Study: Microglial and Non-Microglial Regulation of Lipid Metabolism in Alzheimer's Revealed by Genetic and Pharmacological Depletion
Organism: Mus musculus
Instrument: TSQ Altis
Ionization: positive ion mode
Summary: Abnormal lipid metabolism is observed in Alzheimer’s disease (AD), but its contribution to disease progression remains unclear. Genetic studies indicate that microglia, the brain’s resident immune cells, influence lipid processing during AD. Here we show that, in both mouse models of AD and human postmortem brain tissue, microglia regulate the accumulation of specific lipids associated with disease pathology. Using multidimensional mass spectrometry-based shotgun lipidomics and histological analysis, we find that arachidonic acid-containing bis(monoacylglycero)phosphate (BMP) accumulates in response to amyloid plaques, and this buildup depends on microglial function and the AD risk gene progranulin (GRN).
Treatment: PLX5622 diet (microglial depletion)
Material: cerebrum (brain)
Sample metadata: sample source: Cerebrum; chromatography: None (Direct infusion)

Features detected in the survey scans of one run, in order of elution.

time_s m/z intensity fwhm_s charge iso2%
60 875.8 2.1e5 246 - -
60 643.5 2.0e5 290 - -
301 635.1 2.5e5 255 - -
301 958.1 2.5e5 247 - -
301 615.7 2.1e5 252 - -
301 986.1 2.0e5 246 - -
302 921.8 2.5e5 254 - -
303 623.8 2.8e5 249 - -
303 902.0 2.3e5 5 - -
303 611.5 2.1e5 246 - -
303 661.1 1.9e5 253 - -
303 890.1 1.6e5 250 - -
304 981.5 2.7e5 258 - -
304 959.8 2.5e5 260 - -
304 659.2 2.2e5 255 - -
304 685.2 1.0e5 3 - -
305 951.4 2.7e5 47 - -
305 690.8 2.5e5 262 - -
305 979.9 2.5e5 258 - -
305 619.1 2.4e5 44 - -
305 614.2 1.3e5 245 - -
305 965.4 2.6e5 247 - -
305 874.8 2.2e5 6 - -
305 605.7 2.2e5 6 - -
305 989.4 2.1e5 246 - -
305 642.0 1.5e5 11 - -
306 615.4 2.7e5 22 - -
306 714.2 2.4e5 250 - -
306 662.7 1.9e5 267 - -
306 620.3 1.7e5 263 - -
307 973.8 2.7e5 6 - -
307 657.3 2.5e5 257 - -
307 661.6 2.4e5 263 - -
307 909.7 2.4e5 5 - -
307 896.0 2.4e5 6 - -
307 987.0 2.3e5 8 - -
308 939.2 2.5e5 249 - -
309 609.2 2.2e5 17 - -
309 982.0 2.1e5 9 - -
309 637.8 2.0e5 4 - -
309 981.2 1.8e5 6 - -
309 671.8 1.7e5 253 - -
309 940.0 2.5e5 12 - -
309 652.3 2.4e5 11 - -
309 904.9 2.3e5 6 - -
309 702.3 2.0e5 259 - -
309 891.9 2.0e5 250 - -
309 639.1 1.9e5 6 - -
309 678.8 1.8e5 4 - -
309 641.1 1.7e5 7 - -
310 608.4 1.6e5 20 - -
311 963.5 2.6e5 35 - -
311 703.2 2.5e5 10 - -
311 995.1 2.3e5 14 - -
311 663.7 2.1e5 10 - -
311 982.8 2.0e5 8 - -
311 658.0 1.8e5 14 - -
313 985.0 2.5e5 28 - -
313 917.1 2.0e5 4 - -
313 638.4 1.9e5 18 - -
313 614.0 1.9e5 12 - -
313 963.1 2.6e5 17 - -
313 960.4 2.5e5 286 - -
313 999.4 2.4e5 4 - -
313 628.6 1.9e5 14 - -
313 666.7 1.4e5 6 - -
314 665.2 2.4e5 22 - -
314 952.3 2.4e5 13 - -
315 983.3 2.7e5 43 - -
315 994.1 2.5e5 18 - -
315 985.5 2.4e5 25 - -
315 937.5 2.4e5 22 - -
315 612.2 1.5e5 5 - -
316 637.4 2.6e5 11 - -
316 919.8 2.5e5 10 - -
316 971.7 2.5e5 265 - -
316 650.8 2.1e5 20 - -
316 895.1 1.9e5 9 - -
316 613.0 1.7e5 10 - -
317 646.2 2.8e5 8 - -
317 645.1 2.7e5 12 - -
317 966.2 2.6e5 11 - -
317 745.2 2.5e5 9 - -
317 638.6 2.5e5 5 - -
317 923.2 2.4e5 6 - -
317 933.3 2.2e5 15 - -
317 619.8 2.0e5 269 - -
317 650.1 1.5e5 5 - -
317 953.8 2.7e5 22 - -
317 927.2 2.6e5 22 - -
317 936.0 2.6e5 10 - -
317 684.6 2.0e5 6 - -
318 999.0 2.7e5 11 - -
319 903.9 2.4e5 10 - -
319 678.0 2.3e5 6 - -
319 973.0 2.0e5 12 - -
320 888.1 2.6e5 22 - -
320 949.2 2.5e5 11 - -
320 891.5 2.5e5 34 - -
320 690.0 2.3e5 16 - -
320 664.3 1.9e5 15 - -
320 614.7 1.9e5 28 - -
321 965.2 2.5e5 10 - -
321 720.0 2.5e5 16 - -
321 618.2 2.4e5 12 - -
321 907.8 2.8e5 15 - -
321 973.8 2.6e5 36 - -
321 892.1 2.6e5 12 - -
321 957.4 2.5e5 7 1 -
321 939.0 2.5e5 6 - -
321 950.6 2.5e5 15 - -
321 997.6 2.3e5 18 - -
322 991.3 2.8e5 25 - -
322 876.3 2.7e5 5 - -
322 893.8 2.6e5 11 - -
322 609.5 2.2e5 10 - -
322 630.0 2.1e5 11 - -
322 612.2 1.6e5 6 - -
323 601.8 2.7e5 7 - -
323 685.1 1.8e5 7 - -
324 637.8 2.3e5 7 - -
324 637.0 2.2e5 12 - -
324 636.1 1.8e5 16 - -
325 887.1 2.7e5 23 - -
325 609.0 1.9e5 16 - -
325 954.2 2.7e5 27 - -
325 969.9 2.7e5 34 - -
325 622.5 2.5e5 10 - -
325 873.1 2.4e5 10 - -
325 666.8 2.2e5 16 - -
325 663.7 2.0e5 10 - -
326 907.0 2.3e5 11 - -
326 649.6 2.2e5 297 - -
326 611.3 1.9e5 5 - -
327 910.1 2.7e5 5 - -
327 901.0 2.5e5 5 - -
327 637.4 2.2e5 8 - -
327 660.1 2.1e5 21 - -
327 621.7 2.0e5 8 - -
328 608.4 1.8e5 3 - -
329 975.3 2.8e5 286 - -
329 934.9 2.5e5 27 - -
329 973.2 2.3e5 9 - -
329 602.1 1.8e5 6 - -
329 962.9 1.8e5 5 - -
329 941.0 2.6e5 18 - -
329 677.9 2.5e5 11 - -
329 979.1 2.3e5 6 1 -
329 613.7 2.0e5 13 - -
329 642.1 1.9e5 8 - -
329 644.9 1.7e5 6 - -
330 974.4 2.7e5 30 - -
330 718.2 2.6e5 6 - -
330 986.3 2.2e5 9 - -
330 685.9 1.8e5 23 - -
331 964.4 2.8e5 27 - -
331 667.2 2.7e5 4 - -
331 960.2 2.5e5 10 - -
331 997.9 2.2e5 9 - -
332 988.2 2.8e5 27 - -
332 948.7 2.7e5 14 - -
332 919.7 2.5e5 24 - -
332 640.9 2.0e5 14 - -
332 644.2 1.7e5 6 - -
333 978.5 2.8e5 18 - -
333 921.3 2.6e5 16 - -
333 994.4 2.6e5 12 - -
333 648.1 2.4e5 15 - -
333 656.5 2.3e5 20 - -
333 607.2 2.0e5 19 - -
333 973.5 2.7e5 6 - -
333 995.3 2.6e5 10 - -
333 982.7 2.4e5 20 - -
333 626.9 2.1e5 292 - -
333 618.6 2.0e5 6 - -
333 639.9 1.9e5 27 - -
334 630.5 2.8e5 42 - -
334 875.8 2.5e5 35 - -
334 998.5 2.4e5 14 - -
334 606.3 2.0e5 32 - -
334 646.9 2.0e5 7 - -
334 619.7 1.6e5 8 - -
335 657.5 2.4e5 22 - -
335 655.7 2.2e5 28 - -
335 922.8 2.1e5 14 - -
335 981.2 2.0e5 7 - -
336 991.5 2.7e5 10 - -
336 663.0 2.6e5 20 - -
336 664.9 2.0e5 10 - -
336 656.0 1.9e5 5 - -
336 643.4 1.8e5 9 - -
336 640.4 1.7e5 20 - -
337 677.5 2.7e5 13 - -
337 918.2 2.7e5 24 - -
337 893.8 2.5e5 16 - -
337 610.6 1.6e5 14 - -
337 938.2 2.4e5 16 - -
337 612.5 2.0e5 67 - -
338 984.2 2.7e5 18 - -
338 958.4 2.4e5 38 - -
338 638.3 2.0e5 16 - -
338 874.0 1.7e5 7 - -
339 637.7 2.6e5 9 - -
339 714.9 2.5e5 8 - -
339 982.1 2.4e5 20 - -
339 994.8 2.3e5 22 - -
339 685.4 2.1e5 26 - -
339 650.6 1.9e5 23 - -
339 691.8 1.6e5 5 - -
340 933.0 2.8e5 33 - -
340 949.2 2.8e5 10 - -
340 936.0 2.7e5 8 - -
340 971.2 2.6e5 28 - -
340 719.1 2.3e5 10 - -
340 993.2 2.2e5 13 - -
340 644.6 1.9e5 17 - -
340 911.2 1.3e5 4 - -
341 956.1 2.4e5 14 - -
341 662.0 2.3e5 31 - -
341 946.2 2.2e5 12 - -
341 628.5 2.1e5 34 - -
341 660.6 1.9e5 20 - -
341 642.5 1.8e5 11 - -
341 976.8 2.7e5 18 - -
341 923.6 2.6e5 30 - -
341 960.6 2.5e5 17 - -
342 947.3 2.7e5 18 1 -
342 637.4 2.6e5 8 - -
342 715.8 2.5e5 5 - -
342 978.9 2.4e5 9 - -
342 668.7 2.2e5 6 - -
342 630.8 1.8e5 11 - -
344 688.7 2.8e5 32 - -
344 661.7 2.7e5 8 - -
345 625.3 2.5e5 30 - -
345 626.0 1.6e5 19 - -
345 917.2 2.7e5 6 - -
345 909.9 2.7e5 18 - -
346 918.5 2.6e5 26 - -
346 656.8 2.0e5 4 - -
347 685.1 2.0e5 14 - -
348 677.5 2.5e5 4 - -
348 716.2 2.5e5 4 - -
348 638.6 2.3e5 10 - -
348 876.1 2.1e5 6 - -
348 635.4 2.1e5 30 - -
348 660.1 2.0e5 14 - -
349 614.9 2.4e5 24 - -
349 906.0 2.3e5 7 - -
349 611.6 2.0e5 16 - -
349 656.1 1.7e5 10 - -
349 920.1 2.8e5 14 - -
349 933.4 2.6e5 7 - -
349 999.4 2.5e5 22 - -
349 961.1 2.5e5 18 - -
349 628.0 1.8e5 11 - -
349 664.0 1.7e5 12 - -
349 606.8 1.7e5 11 - -
350 703.3 2.6e5 17 - -
350 988.4 2.6e5 28 - -
350 718.1 2.0e5 4 - -
351 978.6 2.8e5 35 1 -
351 963.9 2.8e5 27 - -
351 686.7 2.6e5 6 - -
351 982.7 2.6e5 65 - -
351 678.2 2.4e5 38 - -
352 859.1 2.7e5 8 - -
352 928.0 2.7e5 14 - -
352 908.9 2.5e5 18 - -
353 992.6 2.6e5 54 - -
353 975.4 2.5e5 17 - -
353 885.1 2.5e5 8 - -
353 907.3 2.1e5 8 - -
353 664.6 2.1e5 22 - -
353 644.1 1.8e5 23 - -
354 909.7 2.8e5 14 - -
354 952.9 2.5e5 16 - -
354 916.2 2.4e5 5 - -
354 633.2 2.2e5 6 - -
354 610.7 1.9e5 6 - -
354 938.4 2.6e5 9 - -
354 919.0 2.6e5 29 - -
354 928.9 2.6e5 23 - -
354 657.4 2.4e5 26 - -
354 610.3 2.4e5 36 - -
354 634.0 2.4e5 28 - -
354 636.9 2.3e5 8 - -
354 646.0 2.0e5 15 - -
355 703.7 2.4e5 6 - -
355 993.0 2.3e5 23 - -
355 641.4 2.2e5 29 - -
355 643.7 2.0e5 9 - -
356 989.8 2.8e5 87 - -
356 950.6 2.6e5 30 - -
356 648.8 2.5e5 6 - -
356 609.1 2.3e5 39 - -
356 650.0 2.2e5 29 - -
357 961.5 2.8e5 19 - -
357 940.2 2.6e5 17 - -
358 643.4 2.1e5 27 - -
358 638.4 2.0e5 29 - -
358 689.9 2.6e5 17 - -
358 602.4 2.5e5 51 - -
358 661.1 2.3e5 10 - -
358 612.1 2.0e5 8 - -
358 663.0 1.8e5 7 - -
359 924.9 2.8e5 59 - -
359 996.4 2.7e5 34 - -
359 924.0 2.6e5 25 - -
359 905.1 2.5e5 8 - -
359 607.3 1.7e5 21 - -
360 879.3 2.7e5 9 - -
360 937.3 2.4e5 13 - -
360 620.1 1.8e5 22 - -
360 617.8 1.6e5 6 - -
361 929.1 2.6e5 31 - -
361 868.1 2.5e5 5 - -
361 955.9 2.0e5 7 - -
362 659.3 2.8e5 12 - -
362 617.2 2.5e5 51 - -
362 608.0 2.2e5 9 - -
362 685.5 2.1e5 23 - -
362 615.9 2.1e5 31 - -
362 883.2 2.0e5 9 - -
362 605.9 2.0e5 14 - -
362 904.0 2.8e5 39 - -
362 622.4 2.7e5 52 - -
362 650.9 2.5e5 6 - -
362 686.2 2.2e5 5 - -
362 660.7 2.2e5 21 - -
362 642.5 1.9e5 24 - -
362 665.5 1.9e5 49 - -
363 615.6 2.7e5 30 - -
363 605.1 2.6e5 12 - -
363 652.2 2.1e5 10 - -
363 974.1 2.0e5 8 - -
363 971.1 1.9e5 4 - -
364 917.9 2.7e5 9 - -
364 983.5 2.5e5 14 - -
364 619.6 2.3e5 43 - -
364 852.0 2.3e5 10 - -
364 957.1 2.1e5 18 - -
364 637.8 2.1e5 22 - -
364 894.0 1.9e5 4 - -
365 910.9 2.8e5 6 - -
365 980.7 2.7e5 38 - -
365 846.0 2.5e5 6 - -
365 639.0 2.3e5 19 - -
365 630.3 1.9e5 6 - -
366 902.3 2.8e5 12 - -
366 954.4 2.7e5 19 - -
366 891.0 2.7e5 14 - -
366 617.3 2.5e5 27 - -
366 960.0 2.4e5 11 - -
366 986.9 2.4e5 14 - -
366 641.0 1.9e5 19 - -
366 690.3 2.7e5 4 - -
366 604.6 2.6e5 10 - -
366 995.0 2.1e5 7 - -
366 881.2 1.8e5 6 - -
367 715.9 2.8e5 17 - -
367 613.5 2.2e5 29 - -
368 721.1 2.8e5 7 - -
368 949.4 1.6e5 10 - -
368 602.8 1.5e5 10 - -
369 975.0 2.5e5 24 - -
369 634.6 2.0e5 11 - -
370 991.7 2.6e5 30 - -
370 655.0 2.6e5 9 - -
370 662.5 2.3e5 70 - -
370 604.2 2.8e5 42 - -
370 933.0 2.6e5 26 1 -
370 648.4 2.4e5 99 - -
371 605.9 2.5e5 15 - -
371 715.0 2.4e5 6 - -
371 624.8 2.3e5 5 - -
371 678.7 2.3e5 14 - -
372 939.8 2.5e5 20 - -
372 613.8 1.9e5 6 - -
372 644.7 1.7e5 18 - -
372 643.0 1.5e5 10 - -
373 875.8 2.7e5 13 - -
373 971.1 2.5e5 7 - -
373 869.0 2.5e5 18 - -
373 607.3 2.2e5 52 - -
374 948.5 2.8e5 22 - -
374 951.1 2.8e5 34 - -
374 655.5 2.6e5 22 - -
374 687.1 2.6e5 7 - -
374 968.0 2.4e5 7 - -
374 933.8 2.3e5 9 - -
374 658.4 2.2e5 42 - -
374 605.4 2.7e5 15 - -
374 611.8 2.1e5 10 - -
375 995.7 2.7e5 47 - -
375 605.0 2.4e5 18 - -
375 628.8 1.9e5 8 - -
375 642.1 1.9e5 5 - -
375 670.2 1.6e5 3 - -
375 714.0 1.5e5 6 - -
